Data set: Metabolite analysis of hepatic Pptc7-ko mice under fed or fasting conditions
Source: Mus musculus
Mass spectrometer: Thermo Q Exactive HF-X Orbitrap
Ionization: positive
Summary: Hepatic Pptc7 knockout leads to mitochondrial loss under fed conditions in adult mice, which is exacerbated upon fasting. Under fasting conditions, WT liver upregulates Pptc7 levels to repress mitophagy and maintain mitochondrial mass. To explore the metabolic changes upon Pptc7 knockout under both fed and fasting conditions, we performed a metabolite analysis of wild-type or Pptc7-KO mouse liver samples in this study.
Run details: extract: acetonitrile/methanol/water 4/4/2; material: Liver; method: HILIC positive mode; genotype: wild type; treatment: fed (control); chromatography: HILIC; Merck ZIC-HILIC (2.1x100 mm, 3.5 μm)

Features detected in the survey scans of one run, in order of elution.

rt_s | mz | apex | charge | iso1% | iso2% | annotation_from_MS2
366 | 664.4561 | 1.2e7 | - | - | - |
369 | 663.4527 | 2.6e7 | - | - | - | Tris(2,4-di-tert-butylphenyl)phosphate, C42H63O4P [M+H]+
377 | 790.5361 | 8.2e6 | 1 | 52 | - |
381 | 792.5516 | 5.6e6 | 1 | 47 | 18 |
388 | 202.1798 | 1.0e8 | 1 | 12 | - |
388 | 768.5523 | 1.6e7 | 1 | 48 | 14 |
388 | 766.5336 | 1.0e7 | 1 | 39 | - |
390 | 124.0869 | 5.1e6 | - | - | - | C6H10N3+
392 | 764.5212 | 4.2e7 | 1 | 48 | - | PE 38:6, C43H74NO8P [M+H]+
392 | 318.2996 | 1.7e7 | 1 | 20 | 2 |
392 | 786.5030 | 7.0e6 | - | - | - |
397 | 740.5212 | 1.8e7 | 1 | 46 | - | PE 36:4, C41H74NO8P [M+H]+
397 | 762.5041 | 4.6e6 | 1 | 43 | - | C41H74NNaO8P+
403 | 742.5363 | 5.8e6 | 1 | 44 | - | PE 36:3, C41H76NO8P [M+H]+
405 | 290.2683 | 4.9e6 | 1 | 18 | - |
406 | 104.9925 | 5.6e6 | - | - | - |
407 | 744.5522 | 5.5e6 | 1 | 44 | 16 |
410 | 716.5211 | 1.4e7 | 1 | 44 | 14 | PE 34:2, C39H74NO8P [M+H]+
411 | 138.1275 | 7.2e6 | 1 | 10 | - | C9H16N+
411 | 104.9925 | 6.3e6 | - | - | - |
411 | 304.2992 | 4.8e6 | 1 | 23 | 3 | C21H38N+
416 | 285.2167 | 7.7e6 | 1 | 16 | - |
417 | 302.1956 | 7.3e6 | - | - | - |
418 | 291.0693 | 1.0e7 | 1 | 12 | - |
419 | 137.0456 | 3.4e7 | 1 | 6 | - |
419 | 269.0875 | 8.2e6 | 1 | 10 | - |
420 | 204.0872 | 1.0e7 | 1 | 9 | 10 | C9H18NS2+
420 | 86.0969 | 4.1e6 | 1 | 6 | - |
421 | 833.5864 | 2.6e7 | - | - | - |
421 | 627.5334 | 1.1e7 | 1 | 48 | 14 |
421 | 831.5703 | 9.1e6 | - | - | - |
421 | 856.5802 | 6.3e6 | 1 | 50 | 29 | C48H84NNaO8P+
421 | 854.5662 | 5.9e6 | 1 | 54 | - | C48H82NNaO8P+
421 | 844.5242 | 4.8e6 | 1 | 49 | 26 | C46H80KNO8P+
422 | 810.5986 | 7.6e7 | - | - | - | PC 38:4, C46H84NO8P [M+H]+
422 | 834.5985 | 7.0e7 | 1 | 53 | 19 | PC 40:6, C48H84NO8P [M+H]+
422 | 828.5498 | 2.6e7 | 1 | 52 | - |
423 | 83.0608 | 5.5e6 | - | - | - |
424 | 806.5678 | 3.8e8 | 1 | 51 | 26 | C46H81NO8P+
424 | 832.5829 | 4.7e7 | - | - | - | C48H82NO8P [M+H]+
424 | 811.6023 | 3.9e7 | 1 | 54 | - |
424 | 804.5509 | 2.7e7 | 1 | 50 | - |
424 | 830.5658 | 1.7e7 | - | - | - |
426 | 105.0425 | 6.1e6 | - | - | - |
426 | 184.0730 | 5.1e6 | - | - | - |
427 | 782.5678 | 2.4e8 | 1 | 49 | - |
427 | 813.6171 | 9.5e6 | 1 | 51 | 16 |
427 | 784.5820 | 1.4e8 | 1 | 44 | - |
428 | 778.5354 | 5.6e6 | 1 | 47 | - | C42H78NNaO8P+
429 | 786.5987 | 1.4e8 | 1 | 49 | 16 | PC 36:2, C44H84NO8P [M+H]+
429 | 756.5526 | 5.9e7 | 1 | 47 | - |
429 | 772.5827 | 6.5e6 | 1 | 50 | 23 | C43H83NO8P+
429 | 758.5683 | 6.6e8 | 1 | 46 | - | C42H81NO8P+
429 | 760.5813 | 2.4e8 | 1 | 38 | 9 |
430 | 780.5510 | 7.6e7 | 1 | 46 | - | C42H80NO8P [M+Na]+
430 | 732.5526 | 3.5e7 | 1 | 43 | - |
430 | 796.5237 | 8.0e6 | 1 | 46 | - | C42H80KNO8P+
430 | 730.5371 | 5.9e6 | 1 | 45 | - | C40H77NO8P+
430 | 744.5533 | 4.2e6 | 1 | 47 | - | C41H78NO8P [M+H]+
431 | 734.5675 | 1.9e7 | 1 | 44 | 12 |
431 | 105.0426 | 5.8e6 | - | - | - |
431 | 291.0693 | 4.6e6 | 1 | 13 | - |
433 | 190.1257 | 3.6e7 | 1 | 10 | 5 |
433 | 245.1856 | 9.0e6 | 1 | 14 | - | C12H25N2O3+
433 | 102.0916 | 4.1e6 | 1 | 6 | - | C5H12NO+
434 | 118.1227 | 1.1e7 | 1 | 6 | - | C6H16NO+
434 | 247.1661 | 7.0e6 | 1 | 16 | - |
434 | 150.1123 | 1.5e7 | 1 | 7 | - |
434 | 194.1384 | 4.0e6 | - | - | - | C8H20NO4+
435 | 750.5210 | 5.3e6 | 1 | 53 | - |
437 | 88.0761 | 2.9e7 | - | - | - |
437 | 129.1022 | 5.0e6 | 1 | 7 | - |
439 | 86.0969 | 7.5e6 | - | - | - |
440 | 854.5662 | 9.7e6 | 1 | 58 | - |
441 | 834.5986 | 8.1e7 | 1 | 49 | 16 | PC 40:6, C48H84NO8P [M+H]+
441 | 832.5832 | 6.2e7 | 1 | 50 | - | C48H82NO8P [M+H]+
441 | 830.5657 | 2.2e7 | 1 | 47 | - |
441 | 856.5806 | 1.2e7 | 1 | 49 | 23 |
441 | 810.5987 | 6.7e7 | 1 | 50 | - | PC 38:4, C46H84NO8P [M+H]+
442 | 806.5680 | 4.0e8 | 1 | 51 | 22 | C46H81NO8P+
442 | 828.5499 | 3.9e7 | 1 | 52 | - |
442 | 844.5240 | 6.0e6 | 1 | 51 | 22 |
443 | 782.5680 | 2.9e8 | 1 | 47 | - |
443 | 804.5508 | 3.8e7 | 1 | 51 | - |
443 | 812.6112 | 2.0e7 | 1 | 48 | 19 | PC 38:3, C46H86NO8P [M+H]+
443 | 802.5345 | 6.4e6 | 1 | 45 | - | C44H78NO8P [M+Na]+
443 | 820.5227 | 4.3e6 | 1 | 54 | - | C42H81KNNaO8P+
444 | 83.0608 | 7.0e6 | - | - | - |
445 | 786.5986 | 1.6e8 | 1 | 46 | 15 | PC 36:2, C44H84NO8P [M+H]+
445 | 784.5821 | 1.3e8 | 1 | 49 | - |
445 | 778.5353 | 7.2e6 | 1 | 50 | - | C42H78NNaO8P+
445 | 770.5668 | 4.2e6 | 1 | 46 | - |
445 | 756.5528 | 5.2e7 | 1 | 47 | - |
445 | 772.5834 | 6.2e6 | 1 | 44 | 25 | C43H83NO8P+
445 | 184.0730 | 4.0e6 | 1 | 6 | - | C5H15NO4P+
446 | 758.5685 | 5.9e8 | 1 | 47 | - | C42H81NO8P+
447 | 780.5510 | 8.3e7 | 1 | 48 | - | C42H80NO8P [M+Na]+
447 | 796.5239 | 1.2e7 | 1 | 46 | 28 | C42H80KNO8P+
447 | 744.5535 | 4.7e6 | 1 | 42 | - | C41H78NO8P [M+H]+
447 | 732.5530 | 3.0e7 | 1 | 45 | - |
447 | 199.9988 | 1.5e7 | 1 | 6 | - |
447 | 734.5676 | 1.4e7 | 1 | 42 | 11 |
447 | 730.5374 | 6.3e6 | 1 | 43 | - |
447 | 754.5355 | 6.2e6 | 1 | 48 | - |
448 | 181.0282 | 2.5e7 | 1 | 6 | 1 |
448 | 199.0009 | 1.3e7 | 1 | 8 | 38 |
448 | 165.0507 | 1.2e7 | 1 | 4 | 13 |
448 | 222.0547 | 6.8e6 | - | - | - |
450 | 190.1257 | 4.1e6 | 1 | 9 | 5 |
451 | 105.0426 | 6.3e6 | - | - | - |
452 | 245.1856 | 6.5e6 | 1 | 13 | - |
452 | 222.0047 | 5.4e6 | 1 | 7 | - |
458 | 268.9980 | 4.6e6 | 1 | 7 | - |
460 | 149.0184 | 5.1e6 | 1 | 5 | - |
461 | 104.9926 | 1.2e7 | - | - | - |
461 | 146.0187 | 6.7e6 | 1 | 5 | - |
461 | 186.9951 | 8.2e6 | - | - | - |
464 | 158.1539 | 4.4e7 | 1 | 10 | - |
466 | 426.3573 | 9.3e6 | 1 | 26 | - | C25H48NO4+
466 | 721.5060 | 9.6e6 | 1 | 51 | 13 |
466 | 650.3950 | 4.3e6 | 2 | 63 | - |
467 | 135.0028 | 1.7e7 | - | - | - |
467 | 424.3415 | 9.6e6 | 1 | 27 | - | C25H46NO4+
467 | 176.1279 | 9.5e6 | 1 | 9 | - |
468 | 134.1175 | 4.7e6 | 1 | 6 | - | C6H16NO2+
468 | 400.3418 | 1.6e7 | 1 | 25 | 4 | C23H46NO4+
468 | 398.3261 | 1.1e7 | 1 | 24 | - | C23H44NO4+
468 | 672.4081 | 6.6e6 | 2 | 74 | - |
469 | 694.4212 | 5.7e6 | 1 | 26 | 3 |
469 | 402.2328 | 3.9e6 | 1 | 19 | - |
469 | 382.2947 | 8.4e6 | 1 | 25 | - | CAR 15:2, C22H39NO4 [M+H]+
469 | 716.4341 | 4.0e6 | 2 | 77 | - |
470 | 164.0560 | 6.3e7 | 1 | 6 | 10 |
470 | 568.3392 | 4.1e6 | - | - | - | LPC 22:6, C30H50NO7P [M+H]+
471 | 372.3104 | 6.2e6 | 1 | 22 | - |
473 | 524.3706 | 1.5e7 | 1 | 29 | 5 | LPC 18:0, C26H54NO7P [M+H]+
473 | 522.3554 | 6.6e6 | 1 | 27 | - |
473 | 703.5738 | 6.6e6 | 1 | 40 | 9 |
473 | 546.3530 | 4.5e6 | 1 | 32 | 4 |
473 | 83.0609 | 6.6e6 | - | - | - |
473 | 454.2921 | 5.4e6 | 1 | 23 | 3 | LPE 16:0, C21H44NO7P [M+H]+
475 | 520.3395 | 1.6e7 | 1 | 28 | - | LPC 18:2, C26H50NO7P [M+H]+
475 | 542.3212 | 4.3e6 | 1 | 28 | - | C26H50NO7P [M+Na]+
475 | 496.3391 | 6.2e7 | 1 | 27 | 4 | LPC 16:0, C24H50NO7P [M+H]+
475 | 518.3212 | 1.7e7 | 1 | 25 | - | LPC 16:0, C24H50NO7P [M+Na]+
475 | 205.1544 | 1.6e7 | 1 | 9 | - | C9H21N2O3+
475 | 104.9926 | 1.1e7 | 1 | 2 | - |
475 | 116.0707 | 4.2e6 | 1 | 5 | - | C5H10NO2+
476 | 186.9951 | 7.2e6 | 1 | 4 | - |
476 | 146.0187 | 6.6e6 | 1 | 5 | - |
476 | 268.9980 | 4.1e6 | 1 | 7 | - |
478 | 568.3392 | 6.4e6 | 1 | 36 | 8 | LPC 22:6, C30H50NO7P [M+H]+
478 | 150.0946 | 7.9e7 | 1 | 6 | 5 | C6H16NOS+
478 | 544.3391 | 9.4e6 | 1 | 30 | - | LPC 20:4, C28H50NO7P [M+H]+
478 | 90.0918 | 7.0e6 | 1 | 5 | - |
478 | 738.4471 | 3.9e6 | 2 | 72 | - |
480 | 522.3553 | 5.9e6 | 1 | 30 | - |
481 | 319.1358 | 1.5e7 | 1 | 12 | 2 |
481 | 314.2320 | 1.5e7 | 1 | 18 | 2 | CAR 10:1, C17H31NO4 [M+H]+
481 | 520.3393 | 1.2e7 | 1 | 29 | - | LPC 18:2, C26H50NO7P [M+H]+
481 | 116.1071 | 5.5e6 | 1 | 7 | - | C6H14NO+
483 | 314.1803 | 1.1e7 | 1 | 12 | 2 |
483 | 297.1539 | 5.0e6 | 1 | 13 | - |
484 | 568.3391 | 7.1e6 | 1 | 32 | 7 | LPC 22:6, C30H50NO7P [M+H]+
485 | 544.3391 | 8.7e6 | 1 | 32 | - |
485 | 144.9820 | 8.6e6 | 1 | 5 | 46 |
486 | 524.3706 | 3.5e7 | 1 | 30 | 5 | LPC 18:0, C26H54NO7P [M+H]+
486 | 522.3553 | 1.6e7 | 1 | 28 | - | LPC 18:1, C26H52NO7P [M+H]+
486 | 142.1225 | 4.5e6 | 1 | 11 | - | C8H16NO+
486 | 546.3535 | 4.3e6 | 1 | 27 | - |
487 | 358.2065 | 1.2e7 | 1 | 17 | 2 |
487 | 288.2165 | 7.1e6 | 1 | 16 | - |
488 | 275.1096 | 2.1e7 | 1 | 11 | 2 |
488 | 520.3395 | 5.0e7 | 1 | 29 | - | LPC 18:2, C26H50NO7P [M+H]+
488 | 542.3208 | 1.2e7 | 1 | 29 | - | C26H50NO7P [M+Na]+
488 | 721.5058 | 5.8e6 | 1 | 47 | 11 |
489 | 496.3392 | 2.4e8 | 1 | 27 | 5 | LPC 16:0, C24H50NO7P [M+H]+
489 | 518.3212 | 6.2e7 | 1 | 27 | - | LPC 16:0, C24H50NO7P [M+Na]+
489 | 363.1619 | 3.0e7 | 1 | 16 | 2 |
489 | 534.2942 | 4.1e6 | 1 | 30 | - |
489 | 494.3236 | 5.0e6 | 1 | 25 | - |
491 | 104.1073 | 7.9e6 | 1 | 6 | - | C5H14NO [M]+
492 | 120.0809 | 1.7e7 | 1 | 9 | - | C8H10N+
492 | 166.0861 | 4.1e7 | 1 | 10 | - | C9H12NO2+
492 | 407.1882 | 9.7e6 | 1 | 19 | 3 |
492 | 210.0498 | 4.1e6 | 1 | 11 | - |
498 | 118.1228 | 1.2e7 | 1 | 6 | - | C6H16NO+
498 | 451.2144 | 6.7e6 | 1 | 21 | 4 |
500 | 130.1226 | 1.2e7 | 1 | 7 | - | C7H16NO+
500 | 495.2406 | 7.1e6 | 1 | 23 | 4 |
501 | 260.1852 | 6.5e6 | 1 | 15 | 2 |
503 | 132.1019 | 1.2e8 | 1 | 7 | - |
503 | 176.0656 | 1.1e7 | 1 | 6 | - |
504 | 74.0718 | 1.0e7 | 1 | 2 | - |
504 | 88.0762 | 1.6e7 | 1 | 5 | - |
504 | 245.2220 | 4.8e6 | 1 | 15 | - | C13H29N2O2+
505 | 160.0755 | 5.7e6 | 1 | 10 | - |
506 | 129.1022 | 3.9e6 | - | - | - |
507 | 86.0969 | 3.7e7 | 1 | 6 | - |
510 | 148.0247 | 4.1e6 | - | - | - | C5H10NS2+
511 | 174.1487 | 1.2e8 | 1 | 10 | - | C9H20NO2+
512 | 205.0969 | 1.3e7 | 1 | 12 | - | C11H13N2O2+
512 | 188.0703 | 8.9e6 | 1 | 11 | - |
514 | 134.1174 | 6.8e6 | 1 | 7 | - | C6H16NO2+
514 | 116.1071 | 5.8e6 | 1 | 6 | - | C6H14NO+
515 | 176.0655 | 5.6e6 | 1 | 6 | - |
516 | 102.0917 | 4.7e6 | 1 | 5 | - |
521 | 116.1071 | 6.9e6 | 1 | 7 | - | C6H14NO+
521 | 146.0186 | 5.8e6 | - | - | - |
524 | 186.9951 | 6.5e6 | 1 | 5 | - |
524 | 268.9979 | 3.9e6 | 1 | 6 | - |
531 | 104.9926 | 1.1e7 | - | - | - |
532 | 232.1540 | 3.4e7 | 1 | 12 | 1 | C11H22NO4+
532 | 150.0581 | 1.6e7 | 1 | 5 | 4 | Methionine, C5H11NO2S [M+H]+
533 | 105.0426 | 5.9e6 | 1 | 5 | - |
540 | 181.0281 | 3.3e7 | - | - | - |
540 | 165.0507 | 1.3e7 | - | - | - |
540 | 222.0046 | 8.0e6 | 1 | 7 | - |
540 | 262.9811 | 5.0e6 | - | - | - |
541 | 222.0546 | 9.0e6 | - | - | - |
542 | 172.0941 | 1.0e7 | 1 | 7 | - |
543 | 150.1123 | 3.2e7 | 1 | 6 | 1 |
544 | 144.1018 | 6.0e7 | 1 | 8 | - |
545 | 148.1330 | 1.4e7 | 1 | 8 | - | C7H18NO2+
545 | 132.1018 | 1.1e7 | 1 | 7 | - | C6H14NO2+
549 | 265.1112 | 1.3e7 | 1 | 13 | 5 | C12H17N4OS+
549 | 122.0712 | 5.2e6 | 1 | 7 | - | C6H8N3+
549 | 203.0522 | 4.4e6 | 1 | 7 | - |
550 | 177.1343 | 7.8e6 | 1 | 5 | - |
552 | 176.1391 | 1.6e7 | 1 | 7 | - |
553 | 74.0970 | 4.9e6 | - | - | - |
554 | 118.0864 | 6.5e8 | 1 | 6 | - |
554 | 140.0681 | 4.0e8 | 1 | 6 | - |
554 | 257.1467 | 1.8e8 | 1 | 11 | 1 | C10H22N2NaO4+
554 | 156.0418 | 2.6e7 | 1 | 6 | 8 |
554 | 181.0944 | 1.1e7 | 1 | 8 | - |
554 | 72.0813 | 6.5e6 | 1 | 5 | - |
554 | 235.1648 | 1.1e7 | 1 | 12 | - | C10H23N2O4+
556 | 221.1856 | 1.1e7 | 1 | 11 | - |
557 | 74.0970 | 4.0e6 | - | - | - |
559 | 104.1073 | 8.4e8 | 1 | 0 | - | C5H14NO [M]+
559 | 105.1105 | 5.1e7 | 1 | 3 | - |
559 | 160.0366 | 2.5e7 | 1 | 7 | - | C7H7NNaO2+
559 | 138.0548 | 1.2e7 | 1 | 8 | - | C7H8NO2+
563 | 218.1383 | 2.6e7 | 1 | 10 | 1 |
563 | 203.0522 | 1.7e7 | 1 | 7 | 1 |
564 | 134.1174 | 6.3e7 | 1 | 0 | - | C6H16NO2+
565 | 182.0809 | 1.2e7 | 1 | 11 | - | Tyrosine, C9H11NO3 [M+H]+
565 | 105.0424 | 5.4e6 | - | - | - |
565 | 135.1208 | 4.0e6 | 1 | 8 | - |
567 | 105.0425 | 4.7e6 | 1 | 6 | - |
568 | 211.0686 | 6.0e6 | 1 | 8 | - |
569 | 130.0862 | 4.1e6 | 1 | 8 | - | C6H12NO2+
570 | 122.0812 | 5.7e6 | 1 | 4 | - |
577 | 104.9925 | 6.1e6 | 1 | 2 | - |
577 | 138.0548 | 1.7e7 | 1 | 8 | - | 3-Pyridylacetic acid, C7H7NO2 [M+H]+
577 | 137.0708 | 1.4e7 | 1 | 8 | - | 1-Methylnicotinamide, C7H9N2O [M]+
579 | 105.0426 | 4.9e6 | - | - | - |
582 | 198.0870 | 5.7e6 | 1 | 8 | - | N-Acetylhistidine, C8H11N3O3 [M+H]+
583 | 204.1340 | 4.3e6 | 1 | 8 | - | C8H18N3O3+
585 | 104.0710 | 3.0e7 | 1 | 5 | 1 |
586 | 116.0708 | 1.6e8 | 1 | 0 | - |
586 | 70.0657 | 1.2e7 | 1 | 5 | - |
586 | 117.0740 | 8.9e6 | 1 | 3 | - |
588 | 183.0431 | 1.2e7 | 1 | 5 | 4 |
588 | 218.1747 | 5.8e6 | 1 | 12 | - |
592 | 141.0657 | 1.1e7 | 1 | 7 | - |
593 | 262.1645 | 1.5e7 | 1 | 12 | 1 | CAR 5:0;O, C12H23NO5 [M+H]+
593 | 144.9820 | 4.0e6 | 1 | 5 | 42 |
594 | 167.0734 | 1.3e7 | 1 | 7 | 5 |
594 | 168.0435 | 5.3e6 | 1 | 4 | 4 |
595 | 83.0609 | 5.9e6 | - | - | - |
598 | 247.0573 | 8.1e6 | 1 | 7 | 1 |
599 | 786.1632 | 6.1e6 | 1 | 34 | 8 |
599 | 289.0889 | 5.9e6 | 1 | 11 | - |
599 | 333.1149 | 5.8e6 | 1 | 16 | 3 |
600 | 88.0761 | 1.4e7 | 1 | 5 | - |
601 | 106.0866 | 1.7e8 | 1 | 5 | - |
602 | 368.0939 | 1.1e7 | 1 | 13 | 9 |
603 | 120.1020 | 1.2e7 | - | - | - | C5H14NO2+
605 | 161.0918 | 7.4e6 | 1 | 6 | - |
606 | 108.0116 | 4.1e6 | - | - | - |
606 | 148.0036 | 1.0e7 | - | - | - |
608 | 126.0220 | 8.5e8 | 1 | 0 | 5 | C2H8NO3S+
608 | 167.0483 | 1.0e8 | 1 | 4 | 5 |
608 | 251.0362 | 1.0e8 | 1 | 5 | 9 |
608 | 501.0652 | 3.4e7 | 1 | 12 | 18 |
608 | 626.0797 | 2.5e7 | 1 | 17 | 24 |
608 | 143.0483 | 2.2e7 | 1 | 3 | 5 | C2H11N2O3S+
608 | 127.0252 | 1.9e7 | - | - | - |
608 | 376.0505 | 9.1e6 | 1 | 8 | 12 |
608 | 751.0941 | 8.8e6 | 1 | 23 | 28 |
608 | 876.1083 | 7.4e6 | 1 | 29 | 40 |
608 | 127.0212 | 6.8e6 | - | - | - |
608 | 108.0116 | 5.4e6 | - | - | - |
610 | 169.9855 | 1.2e7 | - | - | - |
610 | 350.1010 | 6.3e6 | 1 | 13 | - |
610 | 83.0608 | 5.7e6 | - | - | - |
611 | 204.1229 | 1.1e9 | 1 | 10 | 1 | C9H18NO4+
611 | 85.0289 | 1.4e7 | 1 | 5 | - |
612 | 574.0938 | 2.1e7 | 1 | 20 | 5 |
613 | 288.0742 | 8.9e7 | 1 | 9 | 4 |
613 | 270.0636 | 8.7e6 | 1 | 10 | 4 |
613 | 310.0561 | 6.0e6 | 1 | 11 | 5 |
613 | 575.1412 | 5.0e6 | 1 | 22 | 11 |
613 | 168.0323 | 4.2e6 | - | - | - |
614 | 385.1281 | 4.3e7 | 1 | 15 | 4 | S-adenosylhomocysteine, C14H20N6O5S [M+H]+
614 | 259.0920 | 2.1e7 | 1 | 11 | - | C10H15N2O6+
614 | 136.0616 | 6.3e6 | 1 | 6 | - |
614 | 120.1020 | 1.2e7 | 1 | 5 | - | C5H14NO2+
615 | 248.1488 | 6.9e7 | 1 | 12 | 1 | CAR 4:0;O, C11H21NO5 [M+H]+
615 | 106.0865 | 2.4e7 | 1 | 5 | - | C4H12NO2+
616 | 181.0281 | 6.3e6 | 1 | 6 | - |
617 | 88.0761 | 4.0e6 | 1 | 6 | - |
618 | 132.0654 | 1.7e7 | 1 | 0 | - |
618 | 350.1010 | 5.8e6 | 1 | 14 | 4 |
619 | 132.1018 | 1.0e7 | 1 | 6 | - | C6H14NO2+
619 | 83.0609 | 6.9e6 | 1 | 5 | - |
619 | 130.0862 | 2.7e7 | 1 | 7 | - | C6H12NO2+
619 | 666.1312 | 1.1e7 | 1 | 23 | 5 |
619 | 188.1278 | 6.9e6 | 1 | 10 | 1 | C9H18NO3+
619 | 175.1075 | 5.2e6 | 1 | 8 | - |
620 | 129.0658 | 4.4e7 | 1 | 5 | - | C5H9N2O2+
620 | 143.0813 | 1.0e7 | 1 | 6 | - |
620 | 120.0656 | 3.9e7 | 1 | 4 | - |
620 | 169.9855 | 9.2e6 | 1 | 2 | 5 |
620 | 102.0553 | 6.0e6 | 1 | 4 | - |
620 | 74.0606 | 3.9e6 | 1 | 4 | - |
621 | 204.0978 | 1.1e7 | 1 | 7 | 2 |
623 | 104.0709 | 1.9e7 | - | - | - |
623 | 133.0607 | 6.5e6 | 1 | 5 | - | C4H9N2O3+
624 | 90.0555 | 1.3e8 | 1 | 0 | - |
624 | 91.0587 | 4.9e6 | 1 | 14 | - |
624 | 131.0815 | 4.6e6 | - | - | - |
625 | 190.1183 | 4.0e6 | 1 | 8 | 11 |
626 | 194.1173 | 4.7e6 | 1 | 12 | - |
626 | 270.0637 | 1.4e7 | 1 | 8 | 4 |
626 | 288.0742 | 1.2e7 | 1 | 10 | 4 | C8H18NO8S+
628 | 132.0767 | 6.6e8 | 1 | 5 | - | C4H10N3O2+
628 | 133.0737 | 8.0e6 | 1 | 4 | - |
628 | 263.1457 | 6.8e6 | 1 | 9 | - | C8H19N6O4+
628 | 148.0788 | 4.1e6 | 1 | 7 | 6 | C6H14NOS+
629 | 154.0584 | 7.7e6 | 1 | 4 | - |
630 | 248.1488 | 6.5e6 | - | - | - |
632 | 362.2165 | 1.6e7 | 1 | 19 | 3 | C17H32NO7+
633 | 114.0663 | 7.2e6 | 1 | 5 | - |
634 | 129.0658 | 6.6e6 | 1 | 5 | - | C5H9N2O2+
635 | 251.0691 | 9.1e6 | - | - | - | gamma-Glutamylcysteine, C8H14N2O5S [M+H]+
635 | 252.0773 | 4.2e7 | 1 | 8 | 5 |
635 | 481.1655 | 1.1e7 | 1 | 20 | 10 |
635 | 288.1007 | 1.1e7 | 1 | 13 | 4 | C11H18N3O4S+
635 | 245.1062 | 7.3e6 | 1 | 10 | 4 | C9H17N4O2S+
635 | 268.0511 | 6.5e6 | 1 | 9 | 8 |
635 | 272.1235 | 4.7e6 | 1 | 11 | - |
635 | 810.1317 | 4.3e6 | 1 | 29 | 9 | Acetyl-CoA, C23H38N7O17P3S [M+H]+
636 | 459.1833 | 1.6e7 | 1 | 22 | 9 |
636 | 244.0746 | 9.3e6 | 1 | 4 | 5 |
636 | 230.0955 | 1.9e8 | 1 | 9 | 5 | C9H16N3O2S+
636 | 457.1678 | 5.1e7 | 1 | 22 | 8 |
636 | 186.1057 | 2.3e7 | 1 | 8 | 5 | C8H16N3S+
636 | 152.0486 | 1.4e7 | 1 | 3 | 4 |
636 | 261.1011 | 4.9e6 | 1 | 8 | 5 |
637 | 337.0991 | 2.0e7 | 1 | 11 | 8 |
637 | 198.1234 | 7.2e6 | 1 | 8 | - |
638 | 110.0273 | 8.4e7 | 1 | 2 | 5 |
638 | 118.0612 | 6.8e7 | 1 | 3 | - | C3H8N3O2+
638 | 160.0966 | 3.4e7 | 1 | 8 | 1 |
638 | 560.0782 | 2.8e7 | 1 | 18 | 6 | C15H24N5O14P2+
638 | 176.1027 | 2.4e7 | 1 | 7 | 5 |
638 | 267.1334 | 1.4e7 | 1 | 14 | - | C13H19N2O4+
638 | 166.0860 | 5.2e6 | 1 | 10 | - |
639 | 290.1340 | 3.1e7 | 1 | 13 | 2 |
639 | 309.1285 | 1.7e7 | 1 | 13 | 2 |
639 | 608.0879 | 1.5e7 | 1 | 20 | 5 |
639 | 118.0863 | 1.3e7 | - | - | - |
640 | 204.0863 | 9.5e6 | 1 | 9 | - |
640 | 138.0548 | 6.5e6 | 1 | 9 | - |
640 | 217.1291 | 6.1e6 | 1 | 9 | - |
640 | 186.0758 | 4.7e6 | 1 | 9 | - |
641 | 915.1707 | 5.5e6 | 1 | 32 | 13 |
641 | 100.0218 | 3.9e6 | - | - | - |
642 | 105.0426 | 6.1e6 | - | - | - |
642 | 308.0906 | 8.4e8 | 1 | 11 | 4 |
642 | 330.0723 | 2.5e7 | 1 | 10 | 4 |
642 | 615.1740 | 1.5e7 | 1 | 31 | 11 |
642 | 179.0481 | 1.4e7 | 1 | 5 | 5 |
642 | 233.0586 | 6.9e6 | 1 | 9 | 5 |
643 | 100.0219 | 4.4e6 | - | - | - |
643 | 147.0763 | 7.3e8 | 1 | 6 | 1 | C5H10N2O3 [M+H]+
643 | 130.0499 | 3.4e8 | 1 | 6 | 1 |
643 | 84.0449 | 6.9e7 | 1 | 4 | - |
643 | 101.0712 | 8.1e6 | 1 | 5 | - | C4H9N2O+
643 | 148.0735 | 5.6e6 | 1 | 7 | - |
644 | 171.0761 | 4.1e7 | 1 | 9 | 1 | C7H11N2O3+
645 | 768.1215 | 6.7e6 | 1 | 29 | 9 | Coenzyme a, C21H36N7O16P3S [M+H]+
646 | 176.1278 | 6.1e6 | 1 | 9 | - | C8H18NO3+
647 | 132.0766 | 9.8e7 | 1 | 5 | 2 | C4H10N3O2+
647 | 129.0658 | 4.4e7 | 1 | 5 | - | C5H9N2O2+
647 | 83.0609 | 8.0e6 | 1 | 5 | - |
649 | 316.1748 | 1.1e7 | 1 | 17 | - | CAR 8:2;O2, C15H25NO6 [M+H]+
